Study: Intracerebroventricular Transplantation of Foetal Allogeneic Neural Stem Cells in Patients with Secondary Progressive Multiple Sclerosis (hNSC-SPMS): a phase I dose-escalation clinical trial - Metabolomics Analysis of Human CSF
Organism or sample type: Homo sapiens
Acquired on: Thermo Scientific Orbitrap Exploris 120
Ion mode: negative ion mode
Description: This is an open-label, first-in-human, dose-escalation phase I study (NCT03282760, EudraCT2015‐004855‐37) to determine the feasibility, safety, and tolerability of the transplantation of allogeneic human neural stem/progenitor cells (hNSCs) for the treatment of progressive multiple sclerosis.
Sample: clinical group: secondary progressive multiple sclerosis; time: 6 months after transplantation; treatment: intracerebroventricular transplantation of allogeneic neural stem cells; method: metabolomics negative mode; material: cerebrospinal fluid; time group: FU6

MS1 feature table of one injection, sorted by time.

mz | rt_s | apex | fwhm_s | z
558.1675 | 37 | 4.7e5 | 2 | -
206.8604 | 37 | 3.8e5 | 3 | -
130.9986 | 37 | 3.6e5 | 3 | -
132.9368 | 37 | 3.5e5 | 2 | -
248.0235 | 37 | 3.0e5 | 3 | -
333.0594 | 37 | 2.6e5 | 3 | -
208.8574 | 37 | 2.5e5 | 3 | -
195.8109 | 37 | 2.0e5 | 3 | -
543.1588 | 37 | 1.3e5 | 2 | -
264.9520 | 37 | 8.7e4 | 3 | -
497.0928 | 38 | 6.3e5 | 4 | -
161.0456 | 38 | 6.0e5 | 4 | -
241.0119 | 38 | 2.8e5 | 3 | -
117.0194 | 38 | 2.6e5 | 5 | -
154.9986 | 38 | 2.2e5 | 3 | -
839.0038 | 38 | 2.1e5 | 1 | -
146.0459 | 38 | 2.0e5 | 2 | -
228.9934 | 38 | 1.7e5 | 2 | -
197.9732 | 38 | 1.6e5 | 2 | -
645.1301 | 38 | 1.5e5 | 4 | -
189.0403 | 38 | 1.4e5 | 2 | -
96.9698 | 38 | 4.3e5 | 4 | -
133.0143 | 38 | 3.4e5 | 3 | -
231.0987 | 38 | 3.0e5 | 3 | -
259.0129 | 38 | 2.5e5 | 3 | -
99.0088 | 38 | 2.3e5 | 2 | -
199.8050 | 38 | 2.2e5 | 1 | -
783.6716 | 38 | 2.0e5 | 2 | -
78.9591 | 38 | 1.7e5 | 4 | -
182.8977 | 38 | 1.5e5 | 3 | -
344.0753 | 38 | 1.4e5 | 2 | -
130.0227 | 38 | 1.4e5 | 3 | -
254.0782 | 38 | 1.1e5 | 3 | -
153.8686 | 38 | 8.1e4 | 2 | -
126.9647 | 38 | 5.1e5 | 51 | -
211.0014 | 38 | 4.2e5 | 3 | -
571.1115 | 38 | 4.0e5 | 4 | 1
499.0897 | 38 | 3.6e5 | 3 | 1
140.9759 | 38 | 3.5e5 | 3 | -
88.9880 | 38 | 3.4e5 | 2 | -
209.0302 | 38 | 3.4e5 | 3 | -
197.8080 | 38 | 3.1e5 | 2 | -
197.0222 | 38 | 2.9e5 | 5 | -
695.9987 | 38 | 2.9e5 | 1 | -
230.0670 | 38 | 2.2e5 | 2 | -
275.1249 | 38 | 1.9e5 | 2 | -
212.9985 | 38 | 1.8e5 | 3 | -
89.9697 | 38 | 1.7e5 | 1 | -
220.9157 | 38 | 1.7e5 | 3 | -
355.0881 | 38 | 1.7e5 | 3 | -
178.0323 | 38 | 1.6e5 | 2 | -
290.7157 | 38 | 1.5e5 | 2 | -
647.1276 | 38 | 1.4e5 | 2 | -
98.9669 | 38 | 1.4e5 | 3 | -
836.6744 | 38 | 1.1e5 | 2 | -
274.1045 | 38 | 1.2e6 | 3 | 1
147.0299 | 38 | 1.0e6 | 3 | -
105.0194 | 38 | 9.9e5 | 3 | -
171.0065 | 38 | 9.4e5 | 2 | -
85.0295 | 38 | 7.2e5 | 1 | -
75.0088 | 38 | 6.7e5 | 2 | -
267.0722 | 38 | 6.1e5 | 2 | -
149.0456 | 38 | 5.5e5 | 2 | -
80.9749 | 38 | 4.9e5 | 4 | -
226.9964 | 38 | 4.8e5 | 3 | -
70.9461 | 38 | 4.6e5 | 1 | -
296.0381 | 38 | 4.2e5 | 1 | -
193.0352 | 38 | 3.8e5 | 3 | -
72.9431 | 38 | 3.3e5 | 1 | -
193.9790 | 38 | 3.2e5 | 1 | -
142.9729 | 38 | 3.1e5 | 3 | -
87.9726 | 38 | 2.7e5 | 2 | -
498.0929 | 38 | 2.5e5 | 2 | -
838.0056 | 38 | 2.4e5 | 2 | -
177.0314 | 38 | 2.3e5 | 3 | -
694.6673 | 38 | 2.3e5 | 1 | -
170.8321 | 38 | 1.7e5 | 3 | -
225.0617 | 38 | 1.7e5 | 2 | -
123.9493 | 38 | 1.6e5 | 2 | -
290.0883 | 38 | 1.5e5 | 2 | -
132.0303 | 38 | 1.3e5 | 3 | -
301.9827 | 38 | 1.1e5 | 1 | -
170.8294 | 39 | 4.2e5 | 2 | -
195.9761 | 39 | 2.4e5 | 2 | -
365.2462 | 39 | 2.1e5 | 3 | -
694.0009 | 39 | 2.0e5 | 1 | -
396.1149 | 39 | 1.7e5 | 3 | -
423.0741 | 39 | 1.3e5 | 3 | -
353.0595 | 39 | 1.3e5 | 2 | -
185.0124 | 39 | 1.3e5 | 3 | -
500.3218 | 39 | 1.2e5 | 1 | -
560.1404 | 39 | 7.6e4 | 2 | -
148.8639 | 39 | 1.3e6 | 1 | -
204.8253 | 39 | 9.1e5 | 1 | -
248.9659 | 39 | 7.2e5 | 1 | -
167.8344 | 39 | 6.4e5 | 3 | -
250.9630 | 39 | 3.1e5 | 1 | -
82.9719 | 39 | 2.5e5 | 4 | -
160.8421 | 39 | 2.2e5 | 2 | -
337.0777 | 39 | 1.6e5 | 3 | -
288.7784 | 39 | 1.2e5 | 3 | -
182.9472 | 39 | 8.2e5 | 1 | -
138.9210 | 39 | 5.2e5 | 1 | -
682.4995 | 40 | 1.4e6 | 1 | -
508.6236 | 40 | 1.1e6 | 1 | -
390.7093 | 40 | 1.1e6 | 1 | -
332.7508 | 40 | 1.1e6 | 1 | -
787.4701 | 40 | 1.1e6 | 1 | -
708.4833 | 40 | 1.0e6 | 1 | -
518.6065 | 40 | 8.2e5 | 1 | -
450.6652 | 40 | 4.9e5 | 1 | -
284.7749 | 40 | 1.5e6 | 1 | -
576.5652 | 40 | 1.4e6 | 1 | -
286.7721 | 40 | 1.3e6 | 1 | -
802.4106 | 40 | 1.2e6 | 1 | -
578.5623 | 40 | 1.2e6 | 1 | -
282.7778 | 40 | 1.1e6 | 1 | -
812.3937 | 40 | 1.0e6 | 1 | -
232.9834 | 40 | 8.7e5 | 1 | -
788.4312 | 40 | 5.8e5 | 1 | -
192.9885 | 40 | 5.3e5 | 1 | -
510.6204 | 40 | 4.7e5 | 1 | -
458.6508 | 40 | 4.6e5 | 1 | -
108.9020 | 40 | 3.8e5 | 1 | -
400.6920 | 40 | 3.8e5 | 1 | -
552.7692 | 40 | 3.6e5 | 1 | -
402.6894 | 40 | 3.4e5 | 1 | -
338.7853 | 40 | 1.5e6 | 1 | -
260.9791 | 40 | 9.2e5 | 1 | -
124.9914 | 40 | 7.5e5 | 1 | -
320.9349 | 40 | 6.3e5 | 2 | -
494.8106 | 40 | 4.1e5 | 1 | -
120.0316 | 40 | 2.9e5 | 5 | -
213.0172 | 41 | 1.2e6 | 1 | -
205.0175 | 41 | 8.1e5 | 1 | -
128.0354 | 41 | 5.5e5 | 1 | -
416.9536 | 41 | 1.5e6 | 1 | -
594.9752 | 41 | 1.4e6 | 1 | -
432.9662 | 41 | 1.3e6 | 1 | -
608.9910 | 41 | 1.3e6 | 1 | -
446.9818 | 41 | 1.3e6 | 1 | -
184.9599 | 41 | 1.1e6 | 2 | -
498.9566 | 41 | 1.0e6 | 1 | -
267.0723 | 41 | 9.2e5 | 1 | -
262.9762 | 41 | 7.3e5 | 2 | -
499.0402 | 41 | 6.9e5 | 1 | -
485.0241 | 41 | 6.1e5 | 1 | -
219.0455 | 41 | 5.7e5 | 1 | -
471.0084 | 41 | 3.2e5 | 2 | -
247.0435 | 41 | 2.1e5 | 2 | -
715.0385 | 41 | 1.4e6 | 1 | -
701.0231 | 41 | 1.2e6 | 1 | -
261.0592 | 41 | 1.1e6 | 1 | -
605.0043 | 41 | 1.1e6 | 1 | -
344.9792 | 41 | 1.1e6 | 1 | -
177.0405 | 41 | 8.9e5 | 1 | -
325.1254 | 41 | 8.4e5 | 2 | -
426.9823 | 41 | 7.5e5 | 1 | -
187.0379 | 41 | 7.0e5 | 1 | -
307.0647 | 41 | 6.8e5 | 1 | -
403.0002 | 41 | 6.4e5 | 1 | -
320.9712 | 41 | 6.2e5 | 1 | -
508.9853 | 41 | 5.7e5 | 1 | -
470.9618 | 41 | 5.6e5 | 1 | -
391.0711 | 41 | 5.4e5 | 1 | -
402.9742 | 41 | 5.2e5 | 1 | -
403.0834 | 41 | 5.2e5 | 1 | -
320.9971 | 41 | 5.2e5 | 6 | -
485.0034 | 41 | 5.1e5 | 1 | -
73.0295 | 41 | 5.0e5 | 2 | -
118.0510 | 41 | 4.9e5 | 2 | -
473.0743 | 41 | 4.3e5 | 1 | -
159.0300 | 41 | 4.2e5 | 1 | -
618.9365 | 41 | 4.2e5 | 1 | -
388.9844 | 41 | 4.1e5 | 2 | -
200.0540 | 41 | 4.1e5 | 1 | -
567.0270 | 41 | 4.0e5 | 1 | -
470.9875 | 41 | 4.0e5 | 1 | -
125.0244 | 41 | 3.8e5 | 1 | -
590.9886 | 41 | 3.8e5 | 1 | -
459.0586 | 41 | 3.6e5 | 1 | -
211.0824 | 41 | 3.5e5 | 2 | -
98.0248 | 41 | 3.2e5 | 2 | -
275.0540 | 41 | 2.8e5 | 2 | -
170.0435 | 41 | 2.7e5 | 2 | -
484.9772 | 41 | 2.5e5 | 4 | -
649.0300 | 41 | 2.3e5 | 1 | -
88.0404 | 41 | 1.3e6 | 1 | -
154.0622 | 41 | 1.3e6 | 2 | -
130.0622 | 41 | 1.2e6 | 1 | -
194.9887 | 41 | 1.1e6 | 4 | -
212.0652 | 41 | 1.0e6 | 1 | -
153.0170 | 41 | 1.0e6 | 2 | -
642.9811 | 41 | 1.0e6 | 8 | -
739.0001 | 41 | 7.0e5 | 1 | -
197.0666 | 41 | 5.6e5 | 1 | -
343.0622 | 41 | 3.9e5 | 1 | -
806.9874 | 41 | 3.7e5 | 1 | -
628.9660 | 42 | 6.9e5 | 4 | -
724.9842 | 42 | 6.7e5 | 4 | -
